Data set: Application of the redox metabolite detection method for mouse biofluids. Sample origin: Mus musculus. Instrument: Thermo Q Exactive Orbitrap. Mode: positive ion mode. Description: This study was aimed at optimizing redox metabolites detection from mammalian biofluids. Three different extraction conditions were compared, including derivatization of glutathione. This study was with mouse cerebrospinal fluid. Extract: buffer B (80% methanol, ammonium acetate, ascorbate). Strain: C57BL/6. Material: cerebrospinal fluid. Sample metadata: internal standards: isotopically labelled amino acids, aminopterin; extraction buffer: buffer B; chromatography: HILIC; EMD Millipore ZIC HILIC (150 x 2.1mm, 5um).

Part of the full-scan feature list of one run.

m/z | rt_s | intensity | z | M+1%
185.117 | 90 | 2.2e4 | - | -
114.111 | 90 | 2.1e4 | - | -
445.332 | 90 | 2.1e4 | - | -
111.055 | 91 | 2.4e4 | - | -
128.071 | 91 | 2.3e4 | - | -
934.873 | 93 | 3.3e4 | - | -
275.258 | 93 | 2.4e4 | - | -
112.076 | 93 | 2.3e4 | - | -
183.101 | 93 | 2.3e4 | - | -
783.723 | 93 | 2.1e4 | - | -
629.553 | 94 | 3.2e4 | - | -
210.181 | 94 | 2.5e4 | - | -
300.201 | 94 | 2.3e4 | - | -
217.107 | 94 | 2.0e4 | - | -
478.388 | 94 | 2.0e4 | - | -
123.080 | 94 | 1.9e4 | - | -
339.311 | 96 | 8.9e4 | - | -
422.337 | 96 | 3.2e4 | - | -
220.177 | 96 | 3.1e4 | - | -
480.233 | 96 | 2.9e4 | - | -
173.154 | 96 | 2.4e4 | - | -
150.128 | 96 | 2.3e4 | - | -
197.154 | 96 | 2.2e4 | - | -
860.767 | 96 | 2.0e4 | - | -
169.122 | 97 | 2.9e4 | - | -
287.221 | 97 | 2.4e4 | - | -
793.709 | 97 | 2.3e4 | - | -
362.210 | 99 | 2.6e4 | - | -
235.180 | 99 | 2.3e4 | - | -
247.226 | 99 | 2.0e4 | - | -
898.782 | 100 | 2.6e4 | - | -
213.232 | 100 | 2.5e4 | - | -
122.060 | 100 | 2.4e4 | - | -
376.060 | 100 | 2.0e4 | - | -
241.154 | 103 | 3.7e4 | - | -
472.363 | 105 | 2.1e4 | - | -
141.051 | 106 | 2.4e4 | - | -
220.182 | 106 | 2.3e4 | - | -
628.194 | 108 | 8.1e4 | - | -
776.229 | 108 | 5.5e4 | 1 | 59
703.212 | 108 | 4.8e4 | 1 | 68
850.249 | 108 | 3.7e4 | - | -
432.237 | 108 | 3.4e4 | - | -
852.247 | 108 | 2.5e4 | - | -
356.221 | 108 | 2.3e4 | - | -
124.112 | 108 | 2.2e4 | - | -
230.175 | 108 | 1.9e4 | - | -
74.100 | 109 | 6.2e4 | - | -
702.212 | 109 | 6.1e4 | - | -
554.175 | 109 | 5.7e4 | - | -
445.119 | 109 | 3.4e4 | - | -
463.130 | 109 | 3.0e4 | - | -
139.018 | 109 | 2.9e4 | - | -
332.999 | 109 | 2.7e4 | - | -
96.081 | 109 | 2.5e4 | - | -
391.073 | 111 | 7.7e4 | - | -
447.135 | 111 | 7.0e4 | - | -
297.082 | 111 | 4.0e4 | - | -
335.010 | 111 | 3.5e4 | - | -
252.159 | 111 | 2.5e4 | - | -
371.101 | 112 | 7.8e4 | - | -
223.063 | 112 | 5.0e4 | - | -
308.279 | 112 | 3.8e4 | - | -
284.206 | 112 | 2.9e4 | - | -
539.164 | 112 | 2.8e4 | - | -
684.201 | 114 | 8.5e4 | - | -
907.848 | 114 | 4.5e4 | - | -
505.411 | 114 | 3.8e4 | - | -
140.118 | 114 | 3.5e4 | - | -
369.351 | 114 | 3.2e4 | - | -
355.284 | 114 | 2.7e4 | - | -
492.454 | 114 | 2.4e4 | - | -
394.105 | 115 | 4.4e4 | - | -
479.322 | 115 | 4.4e4 | - | -
400.305 | 115 | 3.8e4 | - | -
289.273 | 115 | 3.5e4 | - | -
600.467 | 115 | 2.6e4 | - | -
287.148 | 117 | 9.9e4 | - | -
253.179 | 117 | 3.3e4 | - | -
243.122 | 119 | 5.2e4 | - | -
360.237 | 119 | 3.6e4 | - | -
465.343 | 119 | 3.5e4 | - | -
806.720 | 119 | 3.1e4 | - | -
833.239 | 119 | 2.6e4 | - | -
205.137 | 119 | 2.4e4 | - | -
449.176 | 120 | 9.1e4 | - | -
686.200 | 120 | 5.0e4 | - | -
400.253 | 120 | 4.4e4 | - | -
613.181 | 120 | 2.7e4 | - | -
437.345 | 122 | 8.4e4 | - | -
288.180 | 122 | 5.0e4 | - | -
376.087 | 122 | 4.4e4 | - | -
372.237 | 122 | 4.1e4 | - | -
411.179 | 122 | 3.2e4 | - | -
356.242 | 123 | 4.8e4 | - | -
115.112 | 123 | 4.1e4 | - | -
306.300 | 123 | 3.3e4 | - | -
125.096 | 123 | 3.1e4 | - | -
291.253 | 123 | 2.6e4 | - | -
167.107 | 125 | 4.5e4 | - | -
